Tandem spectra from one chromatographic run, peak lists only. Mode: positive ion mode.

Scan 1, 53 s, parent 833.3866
'391.1812': 14
'407.1864': 2
'419.1816': 39
'421.2184': 3
'435.1637': 3
'437.1938': 100
'626.4421': 4
'805.3715': 27
'833.3914': 11

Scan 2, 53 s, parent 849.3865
'391.1902': 4
'415.2144': 5
'416.2162': 10
'417.2183': 9
'418.2188': 5
'419.1841': 57
'433.2445': 4
'434.2411': 2
'435.1681': 81
'437.1946': 100
'453.1704': 8
'805.3762': 20
'833.3949': 19
'849.3862': 31

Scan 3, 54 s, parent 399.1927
'119.0849': 11
'163.0753': 12
'212.2369': 3
'227.0462': 3
'287.0660': 5
'304.2998': 26
'343.1337': 21
'365.1351': 100
'399.1910': 17

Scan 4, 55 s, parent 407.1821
'119.0866': 1
'133.0659': 2
'163.0728': 1
'175.0115': 2
'227.0468': 4
'235.1505': 1
'283.1059': 2
'287.0677': 5
'304.3004': 10
'343.1328': 22
'351.0982': 3
'361.1893': 3
'365.1356': 41
'365.2343': 1
'399.1951': 13
'399.2411': 1
'399.2660': 1
'399.3166': 2
'399.3778': 1
'407.1833': 100

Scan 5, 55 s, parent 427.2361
'59.0622': 11
'119.0853': 3
'287.0735': 3
'304.3031': 4
'343.1323': 10
'361.1772': 2
'365.1366': 23
'399.1887': 6
'399.2152': 3
'407.1814': 100
'407.2708': 2
'427.2357': 15

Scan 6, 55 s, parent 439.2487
'119.0857': 41
'133.0640': 8
'261.1104': 9
'284.1805': 2
'287.0672': 2
'304.2985': 4
'343.1321': 10
'365.1375': 20
'399.1978': 7
'407.1809': 100
'410.3125': 2
'427.1475': 9
'427.2370': 18
'427.3430': 4

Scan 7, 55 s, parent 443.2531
'59.0630': 50
'119.0856': 11
'133.0617': 3
'147.1183': 6
'261.1133': 10
'304.3014': 3
'305.1767': 2
'343.1313': 7
'365.1378': 16
'399.1758': 3
'399.1926': 3
'407.1846': 61
'407.2839': 3
'410.3216': 2
'427.1374': 6
'427.1578': 2
'427.2353': 16
'427.3157': 3
'439.1982': 100
'443.2530': 35

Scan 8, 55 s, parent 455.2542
'59.0629': 49
'147.1179': 2
'261.1131': 3
'343.1330': 3
'351.1000': 1
'365.1375': 5
'399.1898': 3
'407.1832': 19
'410.3170': 1
'427.1407': 2
'427.1624': 1
'427.2321': 6
'439.1978': 36
'439.2512': 3
'443.1082': 1
'443.2026': 2
'443.2532': 20
'443.3351': 1
'455.2541': 100

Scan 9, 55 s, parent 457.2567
'59.0628': 22
'119.0868': 4
'133.1011': 4
'135.0806': 3
'161.1322': 14
'365.1368': 4
'407.1804': 13
'427.1391': 2
'427.2362': 4
'439.2005': 21
'439.2401': 2
'443.2529': 14
'455.1652': 46
'455.2540': 100
'457.2541': 57

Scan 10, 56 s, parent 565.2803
'59.0622': 16
'161.1316': 3
'365.1486': 1
'393.0921': 1
'407.1818': 5
'427.2336': 3
'439.2047': 6
'443.2527': 5
'443.2923': 2
'449.1493': 3
'455.1641': 18
'455.2555': 38
'457.1686': 3
'457.2475': 33
'467.3495': 1
'484.2044': 3
'484.3059': 45
'484.3814': 2
'509.2222': 14
'563.5060': 1
'565.2798': 100

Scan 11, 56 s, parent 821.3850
'407.1823': 78
'423.1577': 3
'437.1927': 82
'439.2087': 5
'443.2471': 3
'449.1469': 2
'451.1731': 2
'453.1651': 7
'455.1682': 12
'455.2521': 21
'457.2503': 24
'479.2413': 7
'484.3063': 33
'484.3853': 3
'509.2190': 12
'565.2803': 100
'821.3890': 37

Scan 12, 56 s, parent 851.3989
'407.1833': 16
'437.1934': 100
'453.1683': 3
'455.2502': 2
'457.2576': 2
'484.3056': 3
'565.2777': 12
'821.3779': 7
'851.3980': 23

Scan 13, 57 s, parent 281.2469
'57.0717': 2
'121.0294': 2
'133.0643': 100
'135.0800': 10
'149.0228': 31
'150.0250': 48
'151.0278': 56
'206.0892': 3
'207.0914': 7
'245.2278': 3
'263.2327': 3
'281.2488': 8

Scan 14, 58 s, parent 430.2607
'88.1125': 38
'115.0748': 4
'119.0855': 5
'120.0872': 2
'133.0644': 25
'133.1004': 3
'134.1024': 3
'251.1288': 4
'263.1270': 2
'279.1223': 9
'281.1354': 3
'321.1993': 3
'321.2393': 100
'333.3048': 3
'395.1822': 3
'413.1990': 17

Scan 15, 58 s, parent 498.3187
'102.1287': 21
'133.0643': 17
'186.2202': 6
'195.0413': 3
'203.1264': 3
'251.1290': 8
'279.1244': 23
'283.1764': 8
'321.1492': 3
'321.1985': 5
'321.2416': 74
'333.3035': 7
'370.1822': 3
'395.1766': 4
'395.1948': 5
'395.2993': 6
'413.1967': 52
'413.3259': 4
'425.1166': 9
'430.2539': 100
'430.3258': 16
'430.3650': 3
'430.3869': 8
'438.1954': 3
'463.3517': 3
'481.1729': 12
'481.3651': 5
'498.3239': 82

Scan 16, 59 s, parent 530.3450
'74.0976': 7
'88.1132': 12
'132.1117': 2
'132.1376': 11
'133.0865': 2
'186.2200': 2
'195.0462': 2
'263.1295': 3
'279.1196': 3
'283.1730': 6
'321.2406': 17
'327.2079': 2
'395.1815': 2
'410.1798': 4
'413.1886': 7
'413.2253': 6
'425.1156': 6
'430.2554': 29
'473.1448': 6
'474.1514': 22
'481.1796': 16
'481.3095': 3
'481.3602': 3
'481.3832': 5
'498.2201': 23
'498.3221': 47
'498.3996': 10
'530.3464': 100

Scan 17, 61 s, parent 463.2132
'59.0625': 12
'274.2732': 16
'350.1027': 9
'381.1121': 3
'406.1614': 12
'422.1851': 3
'423.1567': 100
'423.2727': 7
'423.3138': 5
'433.1868': 3
'463.2113': 56

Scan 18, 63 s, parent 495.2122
'163.0725': 8
'178.1275': 6
'261.1121': 11
'262.1114': 16
'263.1266': 11
'264.1344': 20
'301.1393': 18
'319.1446': 7
'335.1252': 23
'337.1766': 6
'343.1524': 14
'372.2270': 8
'372.3158': 6
'383.3278': 63
'435.1700': 10
'440.2543': 50
'458.2475': 7
'458.2750': 20
'475.2083': 6
'475.2843': 64
'475.3175': 10
'475.3377': 6
'475.3700': 6
'491.2328': 35
'491.2661': 8
'491.3250': 5
'491.3481': 9
'495.2112': 100

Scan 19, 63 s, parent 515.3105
'59.0625': 37
'119.0858': 2
'184.0739': 1
'261.1187': 3
'262.1119': 1
'263.1227': 2
'264.1338': 2
'301.1392': 2
'335.1214': 3
'343.1536': 3
'363.1741': 1
'372.2115': 2
'372.3146': 1
'383.1677': 1
'383.3297': 8
'440.2523': 8
'457.2952': 3
'458.2631': 4
'475.2791': 9
'491.2378': 5
'491.3361': 3
'491.3616': 1
'495.2142': 31
'495.3053': 2
'495.3267': 3
'497.3117': 2
'513.6726': 1
'515.3115': 100

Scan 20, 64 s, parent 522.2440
'105.0689': 2
'263.1258': 2
'265.1066': 3
'335.1252': 2
'383.3332': 8
'393.0904': 3
'440.2507': 2
'449.1490': 7
'458.2569': 5
'491.2289': 2
'495.2151': 21
'495.3325': 3
'505.2249': 17
'515.3109': 100
'516.2452': 8
'516.3182': 36
'522.2382': 5

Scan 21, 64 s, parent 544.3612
'88.1133': 25
'184.0723': 16
'261.1164': 3
'335.1228': 2
'383.3304': 6
'393.0946': 8
'435.1688': 3
'449.1524': 15
'449.1948': 2
'457.2380': 3
'457.2905': 6
'458.2580': 4
'458.2784': 2
'475.2781': 5
'491.2275': 4
'491.3008': 2
'495.2180': 23
'505.2265': 23
'515.2607': 2
'515.3107': 100
'516.2443': 6
'516.3188': 47
'516.3784': 3
'522.2499': 14
'544.3614': 61

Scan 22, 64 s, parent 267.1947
'57.0749': 6
'98.9837': 100
'116.9916': 2
'155.0452': 40
'211.1085': 8
'211.1188': 5
'225.1129': 2
'249.1946': 2
'250.1759': 4

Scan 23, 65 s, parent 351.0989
'119.0849': 2
'149.0233': 100
'167.0323': 3
'205.0866': 29
'256.2622': 6
'256.2697': 3
'263.1868': 3
'263.2052': 4
'277.0905': 3
'299.2586': 4
'313.1434': 80
'318.3016': 34
'319.2282': 3
'330.3390': 3
'351.0978': 24

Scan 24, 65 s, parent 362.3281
'59.0634': 4
'146.1160': 4
'146.1280': 5
'149.0227': 8
'164.0769': 3
'169.0856': 4
'179.1009': 6
'205.0918': 7
'256.2620': 10
'277.0940': 5
'295.2335': 5
'299.2562': 7
'300.2779': 19
'300.3010': 12
'309.2520': 3
'313.1420': 65
'313.1793': 5
'318.3011': 34
'319.2258': 6
'327.2471': 9
'330.3389': 4
'345.2527': 15
'351.1017': 93
'351.1324': 14
'351.1967': 6
'351.2222': 5
'351.2496': 18
'362.3255': 100

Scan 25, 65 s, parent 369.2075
'119.0883': 9
'121.0986': 4
'133.0650': 6
'149.0196': 5
'159.0808': 7
'164.0821': 4
'173.1295': 3
'185.1322': 4
'205.0874': 4
'221.1472': 4
'256.2595': 9
'281.2178': 4
'281.2368': 4
'299.2337': 4
'300.2907': 26
'313.1436': 39
'318.2950': 10
'318.3127': 8
'327.2520': 5
'337.2414': 5
'351.0994': 45
'351.2032': 4
'351.2123': 4
'351.2541': 8
'351.2876': 5
'362.2834': 5
'362.3268': 100
'369.2029': 9

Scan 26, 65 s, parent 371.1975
'59.0633': 100
'133.0655': 4
'157.1038': 3
'159.1177': 2
'205.0896': 2
'300.2898': 7
'313.1424': 12
'318.2992': 5
'351.1018': 14
'351.2361': 3
'362.2353': 3
'362.3255': 26
'369.1865': 3
'369.2908': 5
'371.1945': 19

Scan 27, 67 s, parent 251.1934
'57.0363': 7
'59.0519': 18
'88.1149': 3
'95.0888': 5
'121.0261': 11
'133.0635': 13
'133.0979': 6
'135.0787': 6
'135.1209': 3
'137.0965': 10
'137.1332': 3
'139.1180': 4
'149.0221': 100
'149.0445': 3
'151.1080': 3
'152.0776': 3
'157.0981': 3
'163.0785': 6
'177.0590': 13
'191.1797': 37
'223.1773': 3
'251.1966': 40

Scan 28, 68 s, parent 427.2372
'59.0620': 30
'119.0866': 5
'133.0663': 3
'135.0758': 2
'159.1183': 2
'160.1231': 3
'251.1994': 3
'263.1304': 4
'409.2760': 3
'410.2601': 3
'419.1815': 100
'419.2623': 3
'427.2425': 34

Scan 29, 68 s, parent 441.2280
'59.0619': 9
'119.0842': 15
'133.0650': 2
'160.1187': 4
'251.2048': 4
'252.2077': 2
'263.1249': 5
'284.1778': 6
'285.1069': 2
'292.2018': 3
'395.1955': 2
'409.2882': 8
'417.8579': 2
'419.1802': 100
'419.2842': 4
'419.3189': 4
'424.3225': 3
'424.3450': 5
'426.2744': 9
'426.2966': 10
'426.3702': 2
'427.1382': 3
'427.2352': 38
'427.2847': 9
'427.3531': 3

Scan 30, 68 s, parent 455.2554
'59.0626': 100
'119.0849': 3
'269.1182': 2
'285.1123': 3
'409.2835': 7
'419.1815': 76
'419.3122': 5
'424.3318': 6
'426.2858': 5
'426.3058': 2
'426.3287': 2
'427.2304': 34
'427.3062': 4
'427.3542': 2
'441.2330': 11
'441.2660': 2
'441.3000': 5
'441.3560': 10
'441.3852': 3
'441.4055': 3
'455.2567': 43

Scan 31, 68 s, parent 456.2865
'59.0620': 48
'60.0615': 6
'88.1135': 13
'119.0869': 4
'127.0740': 4
'156.1374': 53
'167.1022': 3
'263.1264': 7
'283.1685': 3
'301.1442': 3
'337.2106': 3
'355.2213': 3
'397.2023': 4
'409.2854': 3
'419.1838': 100
'419.2964': 6
'419.3784': 4
'424.3311': 8
'426.2816': 9
'426.3079': 5
'427.1446': 6
'427.2329': 32
'427.2834': 3
'427.3209': 3
'427.3699': 8
'441.2382': 17
'441.2964': 6
'441.3623': 23

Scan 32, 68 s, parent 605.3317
'59.0627': 6
'133.0856': 5
'156.1389': 14
'177.1101': 5
'283.1844': 5
'371.2298': 9
'387.2759': 21
'419.1799': 36
'426.3265': 5
'427.2094': 5
'427.2356': 18
'427.3042': 5
'441.2261': 4
'441.3576': 7
'441.3776': 5
'455.1641': 18
'455.2543': 34
'455.2743': 6
'455.3210': 4
'456.1762': 10
'456.2426': 6
'456.2889': 92
'456.3330': 4
'511.3791': 32
'528.2900': 11
'528.3162': 13
'528.4115': 100
'605.3245': 30

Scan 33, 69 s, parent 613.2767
'223.0557': 6
'279.1201': 8
'280.1210': 10
'301.1416': 12
'335.1288': 71
'336.1870': 5
'386.2781': 7
'387.2819': 12
'419.1861': 42
'427.2270': 7
'427.2433': 7
'441.2284': 6
'441.3544': 8
'455.1710': 17
'455.2545': 49
'455.3035': 5
'456.1695': 5
'456.2819': 100
'511.3855': 22
'528.2791': 8
'528.3076': 17
'528.4080': 94
'539.1030': 4
'596.1649': 50
'605.2922': 5
'605.3256': 47
'605.4150': 5
'613.2770': 13

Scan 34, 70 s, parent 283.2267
'149.0226': 100
'150.0258': 28
'151.0289': 39
'205.0837': 3
'207.0900': 6
'263.2457': 4
'279.0925': 2
'279.1597': 4
'281.1253': 4
'281.1623': 11
'281.2210': 2
'281.2433': 3

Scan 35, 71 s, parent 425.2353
'133.0641': 28
'135.0796': 4
'141.0903': 3
'159.1157': 8
'187.1117': 7
'199.0705': 16
'207.1001': 9
'208.1046': 3
'263.1272': 13
'264.1353': 2
'291.1634': 4
'299.1603': 30
'321.2397': 2
'379.2285': 2
'397.1976': 87
'399.2062': 10
'399.2504': 100
'399.3165': 4
'399.3636': 2
'425.2317': 5

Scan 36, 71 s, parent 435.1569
'119.0811': 3
'120.0912': 3
'133.0641': 13
'135.0811': 2
'136.0792': 3
'157.0979': 5
'159.1186': 12
'169.0993': 3
'177.1233': 2
'187.1093': 8
'199.0723': 17
'207.1011': 9
'263.1278': 15
'291.1608': 10
'299.1626': 33
'337.1835': 2
'397.2040': 79
'399.2125': 12
'399.2520': 100
'399.3464': 10
'408.3482': 3
'418.2377': 4
'425.1617': 6
'425.2269': 7
'425.2530': 8
'425.2887': 4
'425.3452': 11
'435.1575': 92

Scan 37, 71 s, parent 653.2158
'59.0626': 7
'119.0860': 3
'135.0787': 3
'359.2181': 3
'397.2005': 8
'399.2465': 9
'415.2132': 18
'425.3278': 2
'435.1572': 10
'448.3419': 100
'471.2747': 8
'471.3366': 6
'488.3015': 8
'488.3601': 12
'653.2119': 17

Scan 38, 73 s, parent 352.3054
'57.0715': 2
'74.0966': 9
'89.0596': 3
'115.0745': 3
'133.0853': 6
'177.1129': 3
'193.1198': 3
'195.1206': 8
'230.2520': 2
'282.2462': 4
'300.2664': 5
'301.1428': 100
'301.1869': 2
'304.1938': 3
'304.2208': 3
'304.2877': 2
'317.1179': 23
'317.1932': 3
'335.2101': 4
'335.2803': 28
'352.3017': 8

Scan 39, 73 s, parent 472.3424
'59.0618': 4
'117.0717': 4
'119.0852': 85
'120.0922': 4
'133.0638': 10
'149.0213': 4
'195.1237': 12
'263.1254': 8
'264.2368': 4
'300.2616': 6
'301.1410': 71
'304.3045': 4
'317.1179': 18
'317.1496': 5
'317.2024': 7
'334.2840': 5
'335.2775': 31
'352.1923': 5
'352.2542': 12
'352.2895': 4
'352.3283': 5
'363.2513': 4
'366.2221': 9
'366.2627': 25
'380.2311': 9
'380.2758': 13
'455.2403': 58
'472.3441': 100

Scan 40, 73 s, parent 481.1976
'119.0846': 4
'133.0636': 5
'135.0795': 3
'145.1045': 3
'187.0969': 5
'195.1275': 8
'251.0463': 2
'279.0987': 7
'300.2665': 3
'301.1421': 37
'304.1969': 4
'317.1181': 11
'317.2002': 3
'335.2810': 17
'352.2115': 3
'352.2555': 4
'366.2693': 12
'380.2404': 3
'380.2662': 6
'380.2846': 2
'380.3141': 2
'397.1908': 3
'455.2469': 38
'472.1837': 14
'472.2775': 10
'472.3456': 100
'472.3889': 6
'481.2009': 46

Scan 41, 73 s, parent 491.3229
'59.0619': 1
'104.1076': 2
'124.9978': 2
'184.0730': 22
'195.1309': 3
'263.1348': 2
'279.0941': 3
'292.9911': 1
'301.1413': 15
'317.1124': 3
'335.2744': 6
'352.3096': 2
'366.2095': 2
'366.2627': 7
'380.1937': 1
'380.2665': 3
'421.1358': 2
'455.2467': 23
'464.2315': 3
'472.1738': 5
'472.2740': 7
'472.3447': 50
'481.1965': 30
'481.2587': 2
'481.3076': 4
'481.3488': 2
'481.3693': 3
'491.3240': 100

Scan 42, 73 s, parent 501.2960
'59.0623': 37
'184.0735': 18
'301.1441': 7
'335.2845': 4
'366.2521': 2
'380.2206': 2
'419.1801': 2
'455.2479': 13
'472.3362': 22
'481.2054': 17
'491.2362': 4
'491.3245': 100
'501.2971': 43

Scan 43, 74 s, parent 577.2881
'59.0616': 9
'164.0056': 6
'184.0745': 10
'279.0868': 4
'301.1380': 9
'385.2690': 5
'407.2430': 7
'407.2576': 13
'416.2176': 6
'419.1828': 7
'455.2458': 20
'456.2939': 6
'472.1658': 6
'472.3442': 42
'475.1341': 7
'481.2017': 33
'481.3126': 5
'491.2337': 6
'491.3280': 92
'501.1964': 5
'501.2964': 79
'501.3652': 11
'505.2303': 38
'531.1885': 5
'548.2761': 100
'548.3564': 6
'548.3831': 5
'548.4261': 4

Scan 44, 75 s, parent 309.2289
'59.0635': 12
'131.0836': 14
'133.0649': 90
'143.0820': 8
'152.0992': 6
'157.1046': 9
'159.0788': 10
'159.1183': 11
'185.0951': 6
'187.1089': 7
'197.1308': 11
'212.1481': 11
'212.2359': 44
'225.1244': 27
'231.1009': 46
'240.1493': 13
'249.1124': 18
'255.1730': 45
'255.2337': 7
'256.2351': 10
'256.2744': 11
'259.1905': 8
'272.2589': 74
'273.1767': 100
'273.2148': 6
'273.2607': 25
'281.2097': 9
'292.2584': 22

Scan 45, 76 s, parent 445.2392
'59.0629': 75
'191.1113': 12
'212.2284': 15
'231.0938': 13
'231.1100': 12
'249.1648': 26
'255.1814': 19
'256.2428': 17
'261.1741': 38
'261.2146': 12
'272.2678': 12
'273.1785': 28
'279.1729': 58
'279.2279': 15
'281.2115': 23
'297.2455': 24
'309.2916': 17
'314.2087': 18
'319.1623': 100
'319.1810': 39
'319.2972': 11
'379.3086': 40
'396.2301': 15
'396.2519': 22
'396.3178': 31
'396.3350': 28
'428.3270': 13
'445.2448': 53

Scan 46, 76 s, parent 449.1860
'59.0619': 10
'117.0112': 11
'147.0202': 12
'149.0324': 5
'165.0323': 12
'179.0496': 5
'243.0161': 43
'255.1765': 7
'272.2579': 8
'273.1646': 7
'279.1718': 16
'292.2508': 6
'314.2087': 11
'319.1655': 37
'319.2128': 6
'319.2726': 7
'336.1901': 7
'361.0912': 5
'379.3059': 21
'393.0819': 7
'396.2370': 6
'396.2564': 8
'396.2746': 5
'417.1511': 10
'432.1768': 23
'445.2401': 32
'445.3291': 9
'449.1842': 100

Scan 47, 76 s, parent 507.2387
'59.0624': 15
'133.0779': 4
'147.0268': 3
'147.0813': 3
'165.0282': 9
'179.0453': 4
'243.0226': 23
'272.2009': 3
'272.2621': 4
'279.1775': 8
'314.2196': 7
'319.1682': 19
'319.2166': 3
'353.1901': 3
'376.1077': 4
'379.3080': 8
'393.0988': 3
'396.3220': 3
'417.1545': 3
'417.1907': 3
'428.2204': 3
'432.1808': 24
'445.2392': 19
'445.2778': 6
'445.3376': 5
'449.1836': 53
'449.2374': 3
'449.3445': 100

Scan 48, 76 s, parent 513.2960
'59.0632': 26
'239.1599': 6
'243.0180': 26
'272.2533': 5
'273.1754': 7
'279.1792': 6
'297.2310': 4
'314.2206': 8
'319.1663': 14
'319.1892': 7
'379.2983': 6
'379.3218': 7
'417.1584': 7
'432.1778': 13
'445.2411': 7
'445.2639': 6
'445.2996': 6
'445.3370': 6
'445.3936': 4
'448.3541': 4
'449.1892': 61
'449.2375': 7
'449.3468': 100
'507.2320': 19
'507.2704': 14
'507.3291': 4
'507.3515': 7
'513.2988': 52

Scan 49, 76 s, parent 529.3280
'59.0635': 53
'165.0311': 7
'243.0219': 13
'273.1801': 5
'279.1819': 5
'319.1704': 17
'387.1830': 5
'388.2783': 10
'390.2768': 6
'393.0821': 6
'396.2809': 5
'417.1693': 5
'432.1763': 22
'432.1939': 4
'445.2625': 4
'445.3456': 12
'449.1858': 59
'449.2577': 6
'449.2777': 12
'449.3418': 100
'454.2194': 5
'507.2086': 6
'507.2463': 23
'507.3267': 11
'513.2992': 94
'513.3738': 7
'513.4094': 7
'529.3275': 94

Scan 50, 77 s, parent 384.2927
'88.1125': 14
'119.0865': 2
'133.0653': 7
'149.0589': 7
'212.2384': 5
'240.2685': 10
'249.1031': 2
'249.1631': 2
'332.1962': 2
'332.2164': 3
'332.2794': 3
'332.3310': 100
'367.2666': 6
'384.2932': 5

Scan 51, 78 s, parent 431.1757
'57.0730': 2
'147.1149': 4
'159.0781': 1
'212.2352': 2
'215.1453': 2
'223.0530': 11
'239.1486': 2
'240.2682': 3
'241.0575': 2
'243.0173': 4
'249.1137': 2
'271.2054': 4
'279.1155': 6
'297.2548': 1
'319.0389': 1
'319.0549': 4
'332.3310': 39
'335.1789': 5
'349.2363': 2
'367.2679': 4
'367.2861': 2
'375.1101': 16
'384.2931': 2
'384.3394': 7
'424.2569': 2
'424.2902': 2
'424.3421': 18
'431.1750': 100

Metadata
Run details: run type: pooled QC
Data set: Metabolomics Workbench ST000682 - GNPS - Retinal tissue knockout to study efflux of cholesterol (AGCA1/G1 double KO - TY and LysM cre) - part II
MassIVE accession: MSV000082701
